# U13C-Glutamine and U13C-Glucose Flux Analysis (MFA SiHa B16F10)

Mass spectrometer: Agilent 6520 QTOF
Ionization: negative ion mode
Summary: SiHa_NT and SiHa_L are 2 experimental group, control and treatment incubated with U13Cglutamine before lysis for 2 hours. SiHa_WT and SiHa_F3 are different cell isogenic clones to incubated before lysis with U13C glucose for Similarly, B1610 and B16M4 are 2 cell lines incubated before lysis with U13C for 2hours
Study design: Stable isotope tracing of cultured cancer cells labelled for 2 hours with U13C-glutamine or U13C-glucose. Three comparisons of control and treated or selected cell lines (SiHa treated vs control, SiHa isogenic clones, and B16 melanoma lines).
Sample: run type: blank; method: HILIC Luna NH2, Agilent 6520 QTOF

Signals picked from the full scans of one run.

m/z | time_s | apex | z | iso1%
319.866 | 1024 | 9.7e2 | - | -
436.782 | 1025 | 1.7e3 | - | -
437.785 | 1025 | 1.2e3 | - | -
453.795 | 1026 | 1.9e3 | - | -
458.818 | 1026 | 1.7e3 | - | -
452.796 | 1026 | 1.5e3 | - | -
300.839 | 1026 | 1.3e3 | - | -
498.752 | 1026 | 1.0e3 | - | -
161.896 | 1027 | 1.6e3 | - | -
138.939 | 1027 | 1.4e3 | - | -
699.395 | 1027 | 9.6e2 | - | -
376.819 | 1028 | 2.0e3 | - | -
438.784 | 1028 | 2.0e3 | - | -
375.819 | 1028 | 1.7e3 | - | -
450.797 | 1028 | 1.6e3 | - | -
235.114 | 1028 | 1.4e3 | - | -
353.957 | 1028 | 1.2e3 | - | -
463.276 | 1029 | 1.7e3 | - | -
304.172 | 1029 | 1.6e3 | - | -
437.779 | 1029 | 1.4e3 | - | -
353.865 | 1029 | 9.5e2 | - | -
494.919 | 1029 | 9.4e2 | - | -
291.108 | 1029 | 9.3e2 | - | -
476.302 | 1029 | 9.2e2 | - | -
461.291 | 1030 | 1.8e3 | - | -
435.785 | 1030 | 1.5e3 | - | -
519.328 | 1030 | 1.2e3 | 1 | 52
283.266 | 1030 | 1.1e3 | - | -
438.959 | 1031 | 1.4e3 | - | -
587.307 | 1031 | 9.2e2 | - | -
391.244 | 1034 | 9.9e2 | - | -
455.830 | 1035 | 2.1e3 | - | -
208.074 | 1035 | 2.1e3 | - | -
457.828 | 1035 | 2.0e3 | - | -
413.876 | 1035 | 1.6e3 | - | -
211.081 | 1035 | 1.4e3 | - | -
270.945 | 1035 | 1.3e3 | - | -
657.794 | 1035 | 1.1e3 | - | -
643.361 | 1035 | 1.1e3 | - | -
416.880 | 1036 | 1.6e3 | - | -
999.922 | 1036 | 1.4e3 | - | -
255.234 | 1036 | 1.3e3 | - | -
573.295 | 1036 | 1.2e3 | - | -
198.958 | 1036 | 1.2e3 | - | -
235.116 | 1037 | 1.3e3 | - | -
360.938 | 1037 | 1.1e3 | - | -
354.860 | 1037 | 1.1e3 | - | -
601.319 | 1037 | 9.2e2 | - | -
489.286 | 1038 | 1.2e3 | - | -
559.280 | 1038 | 9.4e2 | - | -
545.849 | 1038 | 9.1e2 | - | -
277.123 | 1039 | 1.3e3 | - | -
491.302 | 1039 | 1.3e3 | - | -
543.853 | 1042 | 1.2e3 | - | -
168.967 | 1042 | 1.1e3 | - | -
413.874 | 1043 | 2.0e3 | - | -
458.825 | 1043 | 1.9e3 | - | -
433.292 | 1043 | 1.5e3 | - | -
531.255 | 1043 | 9.7e2 | - | -
460.970 | 1044 | 9.7e2 | - | -
415.875 | 1045 | 1.9e3 | - | -
217.103 | 1045 | 1.3e3 | - | -
146.032 | 1045 | 1.2e3 | - | -
283.268 | 1045 | 1.2e3 | - | -
503.217 | 1045 | 1.1e3 | - | -
443.877 | 1045 | 1.0e3 | - | -
363.207 | 1045 | 1.0e3 | - | -
235.919 | 1047 | 1.4e3 | - | -
210.931 | 1047 | 1.4e3 | - | -
340.984 | 1047 | 1.3e3 | - | -
175.956 | 1047 | 1.2e3 | - | -
291.031 | 1047 | 1.1e3 | - | -
273.012 | 1047 | 9.3e2 | - | -
390.866 | 1048 | 2.0e3 | - | -
477.288 | 1048 | 1.4e3 | - | -
261.131 | 1048 | 1.4e3 | - | -
354.855 | 1048 | 1.2e3 | - | -
259.023 | 1048 | 1.1e3 | - | -
157.126 | 1048 | 1.1e3 | - | -
432.830 | 1048 | 9.9e2 | - | -
288.950 | 1049 | 1.6e3 | - | -
334.152 | 1049 | 1.1e3 | - | -
760.770 | 1050 | 1.5e3 | - | -
217.106 | 1050 | 1.2e3 | - | -
236.917 | 1050 | 9.3e2 | - | -
476.297 | 1050 | 9.3e2 | - | -
448.990 | 1051 | 1.1e3 | - | -
494.941 | 1051 | 9.5e2 | - | -
581.370 | 1051 | 9.4e2 | - | -
483.885 | 1051 | 9.3e2 | - | -
371.870 | 1052 | 1.5e3 | - | -
433.288 | 1052 | 1.5e3 | - | -
291.105 | 1052 | 1.2e3 | - | -
291.037 | 1052 | 1.1e3 | - | -
358.883 | 1052 | 9.3e2 | - | -
354.859 | 1056 | 1.6e3 | - | -
363.202 | 1056 | 1.0e3 | - | -
413.877 | 1057 | 1.6e3 | - | -
289.063 | 1057 | 1.2e3 | - | -
157.127 | 1057 | 1.1e3 | - | -
261.076 | 1057 | 9.4e2 | - | -
276.934 | 1058 | 9.5e2 | - | -
382.909 | 1058 | 9.1e2 | - | -
340.988 | 1059 | 1.0e3 | - | -
457.294 | 1059 | 1.0e3 | - | -
259.021 | 1059 | 9.7e2 | - | -
478.839 | 1059 | 9.3e2 | - | -
607.383 | 1060 | 1.7e3 | - | -
489.289 | 1060 | 1.3e3 | - | -
275.884 | 1060 | 1.1e3 | - | -
317.894 | 1060 | 1.0e3 | - | -
558.067 | 1060 | 9.5e2 | - | -
519.330 | 1061 | 1.4e3 | - | -
314.895 | 1062 | 1.5e3 | - | -
371.874 | 1062 | 1.3e3 | - | -
330.996 | 1062 | 1.3e3 | - | -
247.055 | 1062 | 1.0e3 | - | -
348.916 | 1062 | 1.0e3 | - | -
291.101 | 1062 | 9.2e2 | - | -
533.810 | 1063 | 1.4e3 | - | -
418.247 | 1063 | 1.3e3 | - | -
406.246 | 1063 | 1.1e3 | - | -
192.913 | 1064 | 1.6e3 | - | -
418.252 | 1064 | 1.5e3 | - | -
362.905 | 1064 | 1.3e3 | - | -
116.964 | 1065 | 1.7e3 | - | -
361.193 | 1065 | 1.6e3 | - | -
433.289 | 1065 | 1.6e3 | - | -
211.078 | 1065 | 1.5e3 | - | -
350.913 | 1065 | 1.2e3 | - | -
376.858 | 1065 | 1.2e3 | - | -
390.969 | 1065 | 9.6e2 | - | -
623.374 | 1065 | 9.5e2 | - | -
966.999 | 1066 | 1.5e3 | - | -
318.151 | 1067 | 1.7e3 | - | -
211.081 | 1067 | 1.5e3 | - | -
178.985 | 1067 | 9.8e2 | - | -
422.869 | 1067 | 9.2e2 | - | -
358.884 | 1068 | 1.1e3 | - | -
476.304 | 1068 | 1.0e3 | - | -
581.363 | 1068 | 9.8e2 | - | -
623.825 | 1069 | 1.5e3 | - | -
275.883 | 1069 | 1.4e3 | - | -
297.028 | 1069 | 9.9e2 | - | -
957.969 | 1070 | 1.6e3 | - | -
240.871 | 1070 | 1.2e3 | - | -
255.237 | 1070 | 1.2e3 | - | -
356.001 | 1070 | 1.2e3 | - | -
759.767 | 1070 | 1.0e3 | - | -
202.056 | 1070 | 1.0e3 | - | -
597.825 | 1070 | 9.8e2 | - | -
420.235 | 1070 | 9.6e2 | - | -
400.864 | 1070 | 9.4e2 | - | -
214.917 | 1071 | 1.7e3 | - | -
381.909 | 1071 | 1.2e3 | - | -
362.901 | 1071 | 9.9e2 | - | -
357.997 | 1072 | 1.2e3 | - | -
155.063 | 1072 | 1.2e3 | - | -
366.928 | 1072 | 9.6e2 | - | -
254.909 | 1072 | 9.5e2 | - | -
461.291 | 1073 | 1.9e3 | - | -
543.853 | 1073 | 1.6e3 | - | -
217.103 | 1073 | 1.3e3 | - | -
643.363 | 1074 | 9.3e2 | - | -
248.976 | 1075 | 2.0e3 | - | -
318.153 | 1075 | 1.6e3 | - | -
360.935 | 1075 | 1.4e3 | - | -
261.128 | 1076 | 1.5e3 | - | -
417.270 | 1076 | 1.0e3 | - | -
340.984 | 1077 | 1.5e3 | - | -
516.849 | 1077 | 9.7e2 | - | -
366.933 | 1077 | 9.2e2 | - | -
350.914 | 1078 | 9.6e2 | - | -
192.075 | 1079 | 1.9e3 | - | -
371.869 | 1079 | 1.4e3 | - | -
270.943 | 1080 | 1.4e3 | - | -
340.898 | 1080 | 1.0e3 | - | -
489.298 | 1081 | 1.6e3 | - | -
418.254 | 1081 | 1.2e3 | - | -
362.909 | 1081 | 1.1e3 | - | -
377.196 | 1081 | 9.5e2 | - | -
176.900 | 1082 | 1.4e3 | - | -
209.071 | 1082 | 1.0e3 | - | -
289.064 | 1083 | 1.3e3 | - | -
217.103 | 1083 | 1.3e3 | - | -
983.002 | 1083 | 1.2e3 | - | -
291.105 | 1083 | 1.0e3 | - | -
406.245 | 1083 | 9.7e2 | - | -
594.782 | 1084 | 1.3e3 | - | -
277.126 | 1084 | 1.1e3 | - | -
314.891 | 1084 | 9.6e2 | - | -
639.786 | 1085 | 1.5e3 | - | -
334.148 | 1085 | 1.3e3 | - | -
477.289 | 1085 | 1.2e3 | - | -
443.873 | 1085 | 1.0e3 | - | -
491.297 | 1085 | 1.0e3 | - | -
345.015 | 1085 | 9.7e2 | - | -
235.113 | 1086 | 1.3e3 | - | -
277.121 | 1086 | 1.3e3 | - | -
462.966 | 1086 | 1.0e3 | - | -
